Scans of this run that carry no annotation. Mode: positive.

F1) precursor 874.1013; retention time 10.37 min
117.091 <8%>  157.122 <4%>  186.122 <6%>  327.287 <9%>  369.263 <10%>  389.250 <8%>  390.267 <5%>  447.291 <12%>
505.332 <12%>  506.336 <4%>  563.373 <8%>  621.417 <6%>  679.459 <4%>  737.501 <6%>  738.486 <7%>  854.563 <4%>
872.587 <8%>  874.100 <100%>

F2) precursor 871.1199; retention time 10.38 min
99.081 <62%>  117.091 <100%>  157.101 <43%>  175.134 <90%>  186.123 <68%>  215.147 <60%>  233.172 <70%>  244.165 <36%>
389.247 <75%>  447.290 <68%>  505.332 <56%>  563.374 <90%>  621.416 <69%>  679.457 <79%>  737.503 <52%>  738.500 <30%>
795.544 <51%>  796.550 <48%>

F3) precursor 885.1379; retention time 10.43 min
99.079 <34%>  115.074 <30%>  117.091 <100%>  157.105 <31%>  175.134 <68%>  177.114 <30%>  186.122 <94%>  233.175 <41%>
313.195 <50%>  445.275 <31%>  447.289 <42%>  563.373 <38%>  621.413 <32%>  679.450 <54%>  680.462 <42%>  737.508 <43%>
795.531 <37%>  883.089 <49%>

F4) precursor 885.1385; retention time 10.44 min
115.075 <30%>  117.090 <100%>  175.132 <84%>  186.125 <50%>  215.146 <30%>  233.175 <46%>  331.222 <30%>  389.245 <36%>
447.294 <34%>  505.333 <38%>  563.374 <27%>  621.415 <37%>  679.455 <32%>  737.497 <41%>  795.544 <30%>  853.602 <29%>
882.094 <24%>  882.600 <25%>

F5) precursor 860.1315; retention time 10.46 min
99.080 <24%>  117.090 <100%>  137.105 <29%>  157.122 <66%>  166.123 <32%>  175.133 <39%>  186.126 <24%>  215.146 <23%>
233.172 <68%>  244.161 <25%>  291.212 <24%>  389.249 <39%>  447.293 <49%>  505.338 <41%>  563.379 <40%>  679.454 <49%>
793.532 <28%>  795.536 <27%>

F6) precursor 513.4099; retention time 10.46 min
116.067 <6%>  119.082 <5%>  169.098 <5%>  177.107 <5%>  181.159 <6%>  194.121 <5%>  224.170 <6%>  227.138 <5%>
229.188 <5%>  251.263 <6%>  256.223 <5%>  257.232 <10%>  283.126 <5%>  284.258 <5%>  318.783 <8%>  351.267 <5%>
510.459 <6%>  513.411 <100%>

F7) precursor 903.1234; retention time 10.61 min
99.081 <8%>  117.093 <10%>  157.104 <8%>  175.137 <9%>  186.125 <9%>  233.174 <11%>  389.248 <8%>  445.275 <7%>
447.290 <11%>  505.337 <11%>  563.378 <8%>  621.414 <11%>  679.455 <9%>  737.497 <9%>  795.537 <7%>  853.586 <9%>
901.615 <15%>  903.123 <100%>

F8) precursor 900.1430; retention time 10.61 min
115.076 <74%>  117.090 <98%>  157.118 <59%>  175.133 <84%>  186.121 <58%>  215.141 <44%>  233.174 <52%>  244.166 <43%>
331.205 <60%>  389.251 <67%>  447.291 <100%>  505.336 <44%>  563.372 <86%>  621.417 <70%>  679.451 <68%>  680.465 <58%>
737.498 <94%>  795.543 <62%>

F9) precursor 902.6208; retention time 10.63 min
117.091 <9%>  157.101 <4%>  157.120 <8%>  186.123 <6%>  233.174 <5%>  389.248 <7%>  447.289 <13%>  505.335 <8%>
563.373 <10%>  621.418 <7%>  622.418 <5%>  679.455 <7%>  680.457 <4%>  737.496 <6%>  795.538 <7%>  853.584 <4%>
900.130 <4%>  902.621 <100%>

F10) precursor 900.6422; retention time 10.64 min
99.080 <52%>  115.074 <57%>  117.090 <82%>  157.102 <42%>  175.132 <81%>  186.123 <79%>  215.148 <70%>  233.174 <67%>
389.249 <61%>  447.295 <49%>  505.335 <76%>  506.339 <46%>  563.374 <100%>  621.412 <87%>  679.458 <45%>  680.463 <62%>
737.504 <45%>  795.544 <73%>

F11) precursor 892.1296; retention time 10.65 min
115.075 <53%>  117.091 <100%>  157.119 <47%>  175.133 <65%>  206.139 <52%>  233.173 <58%>  389.249 <62%>  447.293 <92%>
448.290 <64%>  505.332 <78%>  506.343 <38%>  563.374 <58%>  621.416 <60%>  679.460 <58%>  737.502 <39%>  795.541 <57%>
796.549 <40%>  853.572 <47%>

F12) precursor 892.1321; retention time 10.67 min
115.075 <52%>  117.092 <100%>  157.109 <40%>  157.121 <67%>  175.132 <79%>  186.122 <57%>  233.176 <72%>  389.252 <61%>
447.293 <84%>  505.335 <83%>  563.375 <88%>  619.394 <44%>  621.419 <39%>  622.412 <42%>  679.458 <44%>  737.494 <63%>
738.506 <52%>  795.543 <40%>

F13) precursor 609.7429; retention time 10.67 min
99.084 <13%>  117.088 <13%>  120.093 <12%>  179.180 <13%>  215.141 <12%>  247.043 <14%>  282.279 <17%>  313.202 <15%>
327.331 <12%>  331.210 <13%>  409.262 <15%>  438.277 <22%>  447.283 <25%>  505.328 <16%>  516.857 <15%>  525.335 <15%>
563.368 <24%>  609.743 <100%>

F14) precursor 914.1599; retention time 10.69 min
117.093 <100%>  157.105 <52%>  175.133 <100%>  186.122 <66%>  215.144 <65%>  233.174 <64%>  387.279 <49%>  447.293 <71%>
505.335 <75%>  563.375 <61%>  621.419 <66%>  679.460 <74%>  737.494 <65%>  795.539 <72%>  853.592 <52%>  910.602 <55%>
911.626 <69%>  912.106 <46%>

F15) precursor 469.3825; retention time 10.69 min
104.972 <7%>  169.036 <9%>  170.998 <7%>  187.112 <8%>  197.132 <7%>  207.169 <8%>  215.016 <7%>  217.128 <8%>
313.085 <8%>  341.270 <9%>  351.144 <8%>  421.146 <8%>  421.823 <7%>  427.176 <7%>  467.238 <8%>  467.412 <7%>
467.520 <10%>  469.384 <100%>

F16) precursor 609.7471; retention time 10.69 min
161.018 <9%>  261.138 <8%>  311.353 <9%>  322.710 <11%>  327.345 <10%>  331.204 <9%>  331.232 <8%>  380.746 <8%>
389.248 <17%>  409.761 <10%>  447.287 <13%>  448.294 <9%>  496.322 <9%>  505.338 <13%>  506.331 <12%>  524.831 <8%>
563.367 <13%>  609.750 <100%>

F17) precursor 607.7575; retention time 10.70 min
115.075 <32%>  157.102 <30%>  233.175 <50%>  313.200 <67%>  321.205 <30%>  327.228 <38%>  329.144 <27%>  371.238 <38%>
389.247 <100%>  409.756 <35%>  438.274 <39%>  438.792 <40%>  447.293 <50%>  467.301 <77%>  496.856 <30%>  505.332 <34%>
516.350 <40%>  563.382 <48%>

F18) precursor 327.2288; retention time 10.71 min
109.097 <13%>  125.135 <12%>  132.999 <11%>  133.098 <11%>  165.124 <15%>  192.874 <18%>  197.098 <12%>  201.165 <15%>
204.875 <12%>  240.883 <11%>  243.880 <24%>  246.906 <12%>  256.906 <12%>  279.190 <12%>  281.153 <13%>  307.212 <12%>
325.211 <38%>  327.227 <100%>

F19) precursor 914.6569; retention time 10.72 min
117.091 <58%>  175.133 <61%>  186.124 <69%>  233.174 <53%>  389.248 <36%>  447.292 <33%>  448.307 <34%>  505.330 <65%>
563.376 <100%>  621.413 <54%>  679.458 <34%>  680.475 <34%>  737.489 <74%>  796.544 <33%>  853.586 <39%>  911.097 <57%>
911.583 <31%>  911.633 <97%>

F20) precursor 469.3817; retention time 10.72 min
146.916 <10%>  147.083 <6%>  162.981 <7%>  167.075 <8%>  205.194 <6%>  215.112 <6%>  231.140 <7%>  287.172 <11%>
288.177 <6%>  290.095 <7%>  303.106 <9%>  310.309 <7%>  339.165 <7%>  373.245 <6%>  381.307 <7%>  466.532 <9%>
467.546 <7%>  469.384 <100%>

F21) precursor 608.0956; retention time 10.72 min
126.940 <40%>  157.101 <72%>  175.135 <45%>  233.172 <53%>  327.226 <45%>  351.225 <83%>  371.235 <71%>  371.742 <40%>
389.250 <100%>  438.293 <52%>  447.289 <58%>  468.812 <40%>  575.388 <40%>  582.375 <63%>  583.378 <51%>  605.416 <46%>
606.455 <42%>  606.533 <56%>

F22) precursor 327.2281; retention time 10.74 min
115.965 <16%>  158.026 <11%>  158.997 <21%>  167.090 <10%>  172.088 <11%>  175.113 <12%>  186.995 <10%>  194.076 <10%>
197.869 <10%>  204.864 <11%>  209.062 <11%>  215.895 <11%>  233.898 <31%>  253.917 <10%>  256.262 <10%>  263.882 <10%>
325.217 <12%>  327.227 <100%>

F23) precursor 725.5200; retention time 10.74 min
109.026 <11%>  115.113 <26%>  127.038 <12%>  164.008 <13%>  173.153 <9%>  174.155 <9%>  185.127 <10%>  243.085 <9%>
250.973 <9%>  299.255 <9%>  483.295 <32%>  503.362 <8%>  551.501 <11%>  602.438 <10%>  607.405 <8%>  685.429 <9%>
686.437 <9%>  725.514 <100%>

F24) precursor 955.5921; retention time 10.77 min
97.105 <3%>  186.129 <3%>  313.285 <3%>  314.269 <3%>  315.290 <4%>  361.075 <6%>  511.291 <3%>  515.308 <3%>
617.503 <4%>  673.338 <5%>  674.353 <4%>  737.474 <4%>  793.541 <24%>  794.562 <7%>  795.550 <4%>  796.532 <4%>
874.049 <3%>  955.597 <100%>

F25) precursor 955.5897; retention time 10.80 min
117.090 <4%>  157.018 <4%>  186.132 <4%>  244.155 <4%>  313.271 <4%>  314.270 <4%>  441.288 <3%>  475.229 <4%>
496.296 <4%>  511.289 <5%>  545.519 <3%>  564.361 <4%>  674.342 <6%>  700.365 <4%>  793.541 <20%>  794.546 <12%>
795.544 <6%>  955.593 <100%>

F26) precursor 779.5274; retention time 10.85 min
117.090 <4%>  151.082 <4%>  157.103 <4%>  176.975 <4%>  300.251 <4%>  339.281 <8%>  469.271 <4%>  497.277 <9%>
498.269 <7%>  511.286 <8%>  512.282 <4%>  515.285 <4%>  523.289 <5%>  537.303 <5%>  538.309 <6%>  603.493 <8%>
777.538 <17%>  779.524 <100%>

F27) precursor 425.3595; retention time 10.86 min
131.000 <17%>  140.005 <12%>  162.120 <11%>  169.012 <15%>  172.998 <15%>  173.005 <12%>  174.997 <14%>  176.994 <15%>
184.993 <13%>  207.142 <12%>  208.008 <12%>  214.040 <11%>  237.122 <11%>  256.065 <11%>  261.148 <12%>  273.224 <14%>
337.180 <13%>  425.359 <100%>

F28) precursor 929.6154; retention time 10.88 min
115.074 <8%>  117.089 <12%>  157.103 <12%>  157.120 <10%>  175.130 <5%>  186.123 <6%>  215.166 <5%>  233.174 <9%>
389.247 <13%>  447.298 <7%>  505.330 <9%>  563.364 <6%>  621.423 <6%>  679.450 <5%>  738.500 <5%>  767.567 <5%>
853.571 <5%>  929.615 <100%>

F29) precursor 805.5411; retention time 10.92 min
97.064 <10%>  133.096 <13%>  181.095 <9%>  205.203 <10%>  327.304 <8%>  340.308 <8%>  353.304 <8%>  365.297 <8%>
475.268 <8%>  523.290 <17%>  524.431 <7%>  534.277 <7%>  537.313 <12%>  672.532 <9%>  697.314 <7%>  739.519 <8%>
801.488 <7%>  805.538 <100%>

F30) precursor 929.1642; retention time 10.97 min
99.081 <50%>  117.091 <81%>  157.123 <53%>  175.132 <86%>  186.122 <70%>  233.173 <85%>  273.183 <47%>  291.212 <39%>
331.203 <37%>  389.251 <85%>  447.290 <100%>  505.337 <56%>  563.370 <71%>  621.411 <90%>  679.456 <78%>  680.469 <49%>
795.545 <79%>  853.586 <69%>

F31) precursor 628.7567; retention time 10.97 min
117.092 <18%>  247.825 <7%>  331.212 <12%>  371.250 <10%>  381.726 <7%>  389.245 <15%>  400.265 <7%>  409.261 <9%>
409.763 <10%>  438.280 <9%>  447.294 <15%>  448.301 <9%>  496.325 <13%>  505.332 <11%>  506.339 <11%>  563.376 <25%>
621.419 <14%>  628.757 <100%>

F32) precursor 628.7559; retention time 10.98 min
117.088 <9%>  157.100 <8%>  313.194 <10%>  331.211 <12%>  342.225 <14%>  371.249 <11%>  390.248 <12%>  400.260 <10%>
409.267 <22%>  409.769 <10%>  438.792 <13%>  447.292 <16%>  496.324 <14%>  505.337 <9%>  525.356 <9%>  564.366 <8%>
621.411 <11%>  628.757 <100%>

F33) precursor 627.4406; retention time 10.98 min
117.090 <29%>  157.101 <33%>  157.126 <38%>  380.250 <61%>  389.248 <67%>  409.767 <38%>  438.291 <100%>  439.287 <27%>
447.294 <56%>  496.837 <43%>  505.335 <44%>  506.333 <33%>  561.363 <28%>  564.381 <26%>  619.398 <25%>  621.415 <28%>
624.032 <61%>  625.038 <32%>

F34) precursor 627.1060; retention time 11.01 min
117.090 <45%>  233.175 <28%>  331.204 <28%>  342.222 <29%>  380.239 <33%>  380.742 <39%>  389.252 <63%>  390.250 <31%>
409.267 <41%>  438.283 <40%>  447.292 <30%>  468.296 <27%>  505.332 <68%>  542.014 <32%>  621.418 <49%>  624.033 <100%>
624.380 <28%>  625.028 <41%>

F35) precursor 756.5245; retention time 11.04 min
100.970 <4%>  109.103 <4%>  117.060 <5%>  145.050 <4%>  195.010 <5%>  209.117 <5%>  231.192 <11%>  331.234 <4%>
380.752 <5%>  467.311 <5%>  496.340 <4%>  554.375 <4%>  583.375 <5%>  612.421 <5%>  726.493 <5%>  737.561 <5%>
753.545 <4%>  756.523 <100%>

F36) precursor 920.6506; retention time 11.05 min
115.075 <24%>  117.091 <100%>  157.103 <39%>  175.130 <71%>  177.114 <23%>  186.122 <44%>  215.166 <27%>  264.180 <22%>
389.247 <26%>  447.293 <58%>  505.335 <32%>  563.369 <35%>  621.414 <27%>  679.452 <48%>  737.498 <32%>  795.535 <38%>
853.576 <37%>  911.612 <32%>

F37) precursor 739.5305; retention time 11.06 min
97.031 <7%>  97.099 <5%>  120.966 <9%>  123.113 <5%>  127.041 <5%>  185.032 <6%>  220.096 <6%>  228.040 <6%>
239.233 <11%>  243.078 <5%>  483.293 <23%>  483.340 <6%>  497.304 <6%>  498.307 <6%>  577.518 <8%>  597.481 <7%>
687.809 <5%>  739.529 <100%>

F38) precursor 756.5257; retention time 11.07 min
115.101 <6%>  115.118 <7%>  157.105 <4%>  173.155 <9%>  194.994 <6%>  211.235 <4%>  214.154 <5%>  231.187 <5%>
240.171 <5%>  299.260 <5%>  326.204 <5%>  342.229 <5%>  367.286 <5%>  373.192 <5%>  438.787 <4%>  618.205 <5%>
700.493 <5%>  756.525 <100%>

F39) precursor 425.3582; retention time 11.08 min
118.984 <12%>  131.000 <18%>  145.019 <20%>  155.035 <13%>  156.979 <19%>  160.983 <14%>  169.030 <14%>  170.992 <25%>
173.011 <17%>  174.987 <47%>  176.992 <14%>  181.047 <16%>  185.008 <19%>  189.009 <20%>  192.011 <18%>  199.002 <17%>
203.016 <13%>  425.358 <100%>

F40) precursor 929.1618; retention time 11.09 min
115.075 <57%>  117.092 <100%>  157.105 <47%>  175.133 <82%>  186.125 <49%>  215.147 <58%>  233.175 <49%>  389.247 <46%>
447.293 <82%>  448.296 <46%>  505.337 <51%>  506.335 <61%>  563.371 <93%>  621.417 <73%>  622.419 <48%>  679.454 <57%>
737.504 <58%>  795.538 <52%>

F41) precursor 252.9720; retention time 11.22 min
76.933 <10%>  98.961 <11%>  109.099 <16%>  115.964 <100%>  116.972 <17%>  117.958 <73%>  119.080 <10%>  119.955 <13%>
126.966 <17%>  133.932 <12%>  135.967 <9%>  161.059 <8%>  162.948 <8%>  165.128 <8%>  179.148 <9%>  195.169 <10%>
200.143 <9%>  229.956 <14%>

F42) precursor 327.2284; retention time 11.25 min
115.965 <36%>  117.960 <24%>  185.878 <20%>  192.876 <20%>  212.880 <21%>  215.891 <36%>  216.891 <22%>  217.879 <15%>
220.870 <15%>  228.893 <27%>  230.876 <15%>  231.873 <16%>  233.899 <36%>  243.888 <25%>  251.906 <18%>  261.886 <18%>
325.212 <21%>  327.227 <100%>

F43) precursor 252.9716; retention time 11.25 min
86.097 <14%>  98.957 <12%>  115.964 <100%>  116.970 <18%>  117.960 <77%>  118.969 <13%>  119.955 <18%>  124.019 <12%>
126.965 <12%>  128.961 <11%>  129.072 <11%>  131.999 <16%>  133.929 <14%>  133.980 <13%>  153.976 <15%>  168.088 <15%>
178.074 <12%>  195.113 <15%>

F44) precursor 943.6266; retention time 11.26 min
115.075 <4%>  137.112 <8%>  157.100 <5%>  165.166 <5%>  175.134 <4%>  200.115 <6%>  233.175 <6%>  236.244 <6%>
310.232 <5%>  353.298 <4%>  397.324 <4%>  398.306 <4%>  416.326 <6%>  558.990 <4%>  579.600 <4%>  940.629 <5%>
941.879 <4%>  943.626 <100%>

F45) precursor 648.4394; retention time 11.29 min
175.132 <9%>  233.171 <8%>  311.184 <6%>  342.224 <8%>  380.250 <7%>  389.254 <8%>  390.248 <8%>  409.270 <8%>
438.282 <7%>  447.294 <12%>  467.304 <14%>  505.332 <12%>  524.345 <7%>  563.381 <10%>  621.424 <10%>  645.476 <10%>
646.484 <7%>  648.435 <100%>

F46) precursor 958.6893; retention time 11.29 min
99.079 <44%>  115.076 <75%>  117.091 <100%>  175.131 <49%>  186.122 <53%>  206.142 <43%>  233.173 <33%>  291.215 <34%>
331.224 <33%>  389.249 <62%>  447.284 <53%>  505.340 <51%>  621.420 <46%>  679.456 <80%>  737.496 <67%>  796.544 <33%>
853.588 <59%>  911.631 <50%>

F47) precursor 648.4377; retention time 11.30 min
186.122 <7%>  313.193 <9%>  322.202 <8%>  351.225 <8%>  371.252 <7%>  380.245 <8%>  389.251 <13%>  390.254 <7%>
409.271 <7%>  409.770 <11%>  429.287 <9%>  438.788 <8%>  447.293 <7%>  563.366 <8%>  621.416 <14%>  645.477 <10%>
646.483 <10%>  648.440 <100%>

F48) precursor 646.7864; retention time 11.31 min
175.132 <49%>  244.161 <50%>  313.196 <63%>  331.212 <48%>  332.218 <42%>  342.721 <50%>  351.725 <43%>  380.756 <42%>
389.248 <74%>  409.268 <98%>  438.290 <54%>  447.289 <100%>  448.294 <75%>  467.307 <69%>  467.801 <50%>  553.863 <44%>
563.365 <46%>  622.423 <52%>

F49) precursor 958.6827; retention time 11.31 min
87.047 <29%>  117.090 <38%>  157.103 <31%>  157.124 <28%>  175.132 <100%>  186.122 <34%>  206.135 <55%>  233.174 <53%>
389.248 <38%>  447.293 <57%>  448.290 <35%>  505.335 <43%>  563.381 <34%>  621.412 <31%>  679.458 <56%>  737.494 <60%>
795.541 <59%>  853.589 <48%>

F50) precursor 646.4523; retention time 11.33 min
108.088 <65%>  117.091 <43%>  175.132 <48%>  197.114 <47%>  351.220 <46%>  380.244 <46%>  389.248 <75%>  390.249 <46%>
409.267 <42%>  409.766 <47%>  438.284 <68%>  447.286 <91%>  467.309 <63%>  505.334 <100%>  525.348 <61%>  545.367 <48%>
554.868 <38%>  563.375 <85%>

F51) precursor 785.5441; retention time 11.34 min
117.091 <11%>  175.132 <8%>  231.202 <9%>  313.199 <8%>  313.274 <14%>  353.300 <11%>  409.263 <8%>  409.769 <10%>
487.317 <8%>  525.854 <9%>  554.378 <7%>  591.535 <11%>  617.469 <6%>  621.411 <6%>  641.929 <7%>  783.539 <27%>
783.871 <29%>  785.546 <100%>

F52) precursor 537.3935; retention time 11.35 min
113.022 <3%>  116.946 <3%>  133.971 <2%>  159.029 <3%>  174.071 <3%>  187.044 <3%>  200.971 <3%>  206.049 <3%>
284.305 <2%>  311.286 <3%>  324.995 <3%>  351.252 <3%>  367.142 <3%>  369.203 <3%>  370.199 <3%>  449.210 <3%>
535.321 <10%>  537.393 <100%>

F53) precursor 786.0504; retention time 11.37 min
115.114 <9%>  173.153 <15%>  185.132 <8%>  313.271 <13%>  353.304 <7%>  380.243 <6%>  409.765 <10%>  447.296 <6%>
525.361 <6%>  537.390 <7%>  680.461 <7%>  783.535 <28%>  783.868 <44%>  783.951 <6%>  784.203 <17%>  784.421 <7%>
784.535 <14%>  786.050 <100%>

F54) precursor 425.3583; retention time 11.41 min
116.974 <12%>  142.999 <17%>  153.016 <14%>  155.983 <11%>  165.021 <12%>  172.990 <16%>  174.989 <21%>  175.007 <14%>
181.053 <18%>  184.985 <12%>  186.977 <14%>  189.007 <32%>  195.070 <11%>  199.024 <15%>  341.194 <15%>  344.194 <11%>
361.201 <12%>  425.355 <100%>

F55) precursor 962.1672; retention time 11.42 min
117.091 <5%>  157.120 <3%>  175.136 <3%>  186.121 <5%>  244.165 <4%>  447.291 <5%>  505.325 <8%>  563.372 <6%>
564.381 <3%>  621.412 <4%>  622.419 <3%>  679.456 <4%>  737.493 <3%>  738.497 <4%>  795.541 <5%>  912.643 <3%>
960.661 <100%>  962.165 <30%>

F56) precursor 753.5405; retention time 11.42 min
84.093 <6%>  113.022 <6%>  133.087 <7%>  162.974 <6%>  179.177 <6%>  195.006 <6%>  247.202 <6%>  292.242 <6%>
299.251 <9%>  335.270 <6%>  371.665 <6%>  483.291 <15%>  484.285 <15%>  492.772 <7%>  511.331 <14%>  551.509 <6%>
710.383 <7%>  753.545 <100%>

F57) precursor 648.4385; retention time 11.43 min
331.206 <6%>  351.228 <8%>  380.748 <8%>  389.248 <9%>  409.267 <10%>  438.283 <10%>  438.780 <9%>  447.288 <10%>
467.304 <6%>  487.320 <7%>  496.332 <6%>  496.832 <6%>  505.330 <7%>  563.379 <15%>  583.393 <10%>  622.421 <6%>
646.490 <6%>  648.438 <100%>

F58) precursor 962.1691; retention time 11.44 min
99.081 <4%>  101.094 <4%>  117.090 <4%>  175.134 <4%>  197.116 <4%>  233.171 <4%>  447.289 <6%>  505.330 <5%>
563.372 <4%>  622.418 <4%>  680.458 <4%>  737.501 <5%>  795.545 <4%>  796.547 <4%>  854.576 <5%>  912.630 <4%>
960.661 <100%>  962.168 <32%>

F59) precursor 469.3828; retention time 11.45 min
124.079 <8%>  155.031 <9%>  169.095 <7%>  171.000 <7%>  185.010 <8%>  188.979 <8%>  189.011 <23%>  191.001 <12%>
193.001 <9%>  195.127 <9%>  200.031 <13%>  241.068 <8%>  284.137 <7%>  299.133 <9%>  312.146 <8%>  339.175 <10%>
425.227 <8%>  469.385 <100%>

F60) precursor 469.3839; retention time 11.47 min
112.995 <9%>  153.021 <12%>  155.061 <11%>  156.997 <12%>  157.100 <11%>  165.023 <9%>  176.973 <10%>  188.999 <11%>
203.023 <20%>  255.074 <9%>  281.153 <10%>  287.174 <16%>  303.234 <11%>  341.182 <10%>  396.215 <12%>  428.261 <14%>
466.530 <12%>  469.385 <100%>

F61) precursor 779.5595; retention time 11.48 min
233.169 <8%>  339.282 <6%>  371.228 <7%>  380.242 <12%>  389.252 <15%>  409.284 <8%>  438.790 <8%>  439.290 <6%>
447.296 <10%>  467.304 <7%>  467.783 <8%>  496.327 <6%>  496.825 <7%>  497.309 <9%>  497.359 <7%>  498.312 <6%>
524.339 <9%>  779.559 <100%>

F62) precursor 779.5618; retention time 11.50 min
95.086 <5%>  115.115 <5%>  163.150 <5%>  313.272 <6%>  339.284 <7%>  380.247 <9%>  467.307 <7%>  467.804 <9%>
496.321 <10%>  496.822 <5%>  497.305 <9%>  498.302 <8%>  523.330 <6%>  524.331 <6%>  525.360 <8%>  612.403 <7%>
679.462 <6%>  779.559 <100%>

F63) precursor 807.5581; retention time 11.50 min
117.058 <6%>  211.943 <10%>  339.290 <13%>  413.224 <10%>  414.409 <7%>  420.220 <7%>  438.252 <6%>  509.301 <6%>
522.693 <6%>  523.325 <30%>  524.322 <12%>  525.298 <17%>  537.298 <14%>  631.537 <9%>  766.390 <7%>  805.577 <100%>
805.797 <7%>  807.554 <86%>

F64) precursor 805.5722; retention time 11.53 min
95.086 <8%>  96.989 <9%>  97.025 <12%>  179.179 <9%>  313.275 <9%>  327.288 <8%>  328.302 <11%>  339.198 <8%>
341.294 <11%>  342.346 <11%>  523.321 <24%>  524.348 <9%>  525.299 <17%>  537.306 <17%>  632.445 <8%>  632.515 <9%>
665.315 <15%>  805.577 <100%>

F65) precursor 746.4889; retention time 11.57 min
84.044 <8%>  195.001 <19%>  439.202 <12%>  495.264 <82%>  496.275 <28%>  497.278 <9%>  551.325 <100%>  552.329 <44%>
553.327 <16%>  607.189 <12%>  607.391 <91%>  607.504 <12%>  608.389 <50%>  609.394 <29%>  663.455 <70%>  664.457 <38%>
665.456 <19%>  709.356 <9%>

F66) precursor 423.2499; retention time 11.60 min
116.979 <60%>  153.020 <66%>  157.018 <51%>  158.991 <59%>  162.993 <65%>  172.986 <51%>  173.009 <46%>  174.990 <58%>
175.015 <38%>  176.987 <47%>  184.987 <77%>  185.014 <96%>  191.016 <47%>  195.068 <100%>  199.029 <52%>  321.141 <53%>
322.151 <52%>  421.236 <58%>

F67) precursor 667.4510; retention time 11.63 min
157.100 <10%>  233.178 <8%>  322.213 <13%>  331.205 <9%>  371.234 <8%>  389.247 <10%>  409.758 <15%>  438.296 <9%>
438.785 <18%>  440.204 <9%>  447.289 <12%>  448.290 <8%>  496.325 <10%>  505.335 <9%>  525.350 <13%>  554.345 <13%>
665.538 <8%>  667.449 <100%>

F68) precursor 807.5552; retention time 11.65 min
85.032 <4%>  141.023 <4%>  262.141 <5%>  341.221 <6%>  375.245 <4%>  400.252 <4%>  483.288 <5%>  490.318 <4%>
511.289 <34%>  512.290 <7%>  517.226 <4%>  551.312 <12%>  551.533 <4%>  552.375 <4%>  631.524 <4%>  632.532 <5%>
762.030 <4%>  807.556 <100%>

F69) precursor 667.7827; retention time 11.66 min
186.127 <9%>  215.144 <10%>  234.183 <8%>  313.199 <8%>  331.208 <9%>  351.222 <8%>  380.249 <9%>  389.247 <26%>
438.287 <19%>  447.292 <20%>  467.819 <9%>  496.322 <11%>  505.333 <12%>  525.843 <10%>  563.376 <10%>  574.396 <8%>
621.416 <14%>  667.784 <100%>

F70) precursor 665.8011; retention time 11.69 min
110.096 <40%>  117.090 <64%>  175.131 <41%>  313.200 <56%>  331.208 <62%>  351.219 <47%>  380.244 <57%>  389.247 <60%>
409.259 <49%>  438.283 <100%>  438.785 <39%>  439.286 <54%>  447.291 <92%>  467.303 <89%>  467.805 <45%>  495.249 <60%>
505.326 <75%>  621.413 <44%>

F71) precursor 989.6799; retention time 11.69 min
99.083 <10%>  115.078 <11%>  157.105 <12%>  173.117 <9%>  175.131 <8%>  186.123 <8%>  331.217 <7%>  418.287 <8%>
447.293 <10%>  505.334 <16%>  563.371 <11%>  621.419 <7%>  622.430 <7%>  737.502 <8%>  795.537 <13%>  796.556 <7%>
854.585 <8%>  989.688 <100%>

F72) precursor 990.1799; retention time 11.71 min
117.090 <12%>  157.104 <9%>  157.121 <16%>  175.132 <9%>  186.123 <17%>  206.136 <16%>  233.170 <10%>  313.195 <8%>
447.285 <8%>  505.332 <11%>  563.367 <8%>  621.412 <8%>  679.454 <16%>  737.490 <9%>  738.492 <11%>  795.529 <9%>
911.621 <11%>  990.182 <100%>

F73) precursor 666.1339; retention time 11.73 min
117.091 <37%>  186.121 <40%>  313.194 <56%>  314.196 <39%>  389.251 <80%>  409.267 <47%>  438.284 <44%>  438.792 <34%>
447.290 <100%>  467.305 <58%>  487.325 <35%>  496.322 <46%>  496.825 <39%>  505.333 <48%>  525.858 <36%>  583.391 <29%>
603.911 <29%>  621.409 <44%>

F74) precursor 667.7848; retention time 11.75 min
117.091 <9%>  157.106 <5%>  175.132 <8%>  313.199 <7%>  351.723 <6%>  371.239 <6%>  389.250 <15%>  409.760 <10%>
429.279 <6%>  438.285 <6%>  447.288 <12%>  467.303 <7%>  496.332 <6%>  496.833 <6%>  505.329 <15%>  563.375 <9%>
621.409 <7%>  667.785 <100%>

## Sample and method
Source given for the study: environmental samples
MS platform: maXis
Preparation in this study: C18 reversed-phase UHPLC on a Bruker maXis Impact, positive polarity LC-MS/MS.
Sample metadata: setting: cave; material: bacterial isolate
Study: Cave Bacteria Metabolic Profiling
Tags: Cave Bacteria
Accession: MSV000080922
